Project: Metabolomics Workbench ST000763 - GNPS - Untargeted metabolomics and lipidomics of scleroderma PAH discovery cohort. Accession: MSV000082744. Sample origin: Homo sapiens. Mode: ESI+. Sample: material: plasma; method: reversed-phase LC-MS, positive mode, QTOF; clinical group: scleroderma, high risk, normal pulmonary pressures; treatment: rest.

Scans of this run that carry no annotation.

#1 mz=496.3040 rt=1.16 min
strong (>30%): 496.3052
medium (5-30%): 100.1133 263.1280 397.2018
weak (<5%): 83.0875 119.0865 184.0714 185.0774 186.0801 283.1803 327.1969 455.1637 461.3644 478.3186 479.3633

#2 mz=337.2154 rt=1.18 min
strong (>30%): 59.0623 337.2111
medium (5-30%): 133.0644 159.1203 187.1100 216.9494 236.1341 254.1475 319.2699
weak (<5%): 105.0727 117.0757 152.0357 157.0997 163.1071 172.9507 194.0888 201.0479 210.1174 254.1842 279.0807 279.0930 295.2133 319.2222

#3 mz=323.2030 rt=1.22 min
strong (>30%): 221.1406 262.9807 263.2000 306.1913 323.2063
medium (5-30%): 57.0727 104.9965 133.0608 151.1479 173.1342 180.0729 180.0828 180.1121 189.1578 194.0890 220.9727 222.1197 240.1305 240.1687 240.2050 263.1669 267.1163 281.1288 305.2577 306.2718
weak (<5%): 123.1189

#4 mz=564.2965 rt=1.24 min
strong (>30%): 133.0656 413.1966 461.2061 547.2719 564.2934
medium (5-30%): 119.0840 261.1125 279.1270 395.1895 406.1754 503.1928
weak (<5%): 102.1261 529.2313 529.4261

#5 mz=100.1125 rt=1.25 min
strong (>30%): 55.0574 83.0876 100.1143

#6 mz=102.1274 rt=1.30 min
strong (>30%): 60.0478 60.0842 102.1296

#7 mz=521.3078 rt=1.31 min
strong (>30%): 184.0735 503.3319
medium (5-30%): 104.1078 105.1108 125.0008 185.0764 338.2779

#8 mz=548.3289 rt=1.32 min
strong (>30%): 184.0729 548.3343
medium (5-30%): 475.1282 505.2341 531.1941
weak (<5%): 313.2362 487.2155 513.3399 531.3508 531.3698

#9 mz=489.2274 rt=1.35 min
strong (>30%): 489.2256
medium (5-30%): 59.0634 416.2096 472.2758
weak (<5%): 105.0706 119.0841 133.0607 250.1146 282.1346 310.1805 369.1695 431.1685 431.1853

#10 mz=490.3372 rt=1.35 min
strong (>30%): 88.1132 490.3356

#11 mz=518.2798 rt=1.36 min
strong (>30%): 88.1130 313.2711 459.2460
medium (5-30%): 146.9812

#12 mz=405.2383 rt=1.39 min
strong (>30%): 129.0185 139.0019 185.0820 186.0828 187.0841 261.1582 331.1665 405.2356
medium (5-30%): 111.0081 130.0199 131.0229 140.0058 141.0053 157.0137 158.0146 159.0174 214.0747 215.0828 217.0335 218.0345 219.0384 259.1493 260.1556 274.0930 275.1043 329.1595 330.1649 363.2175
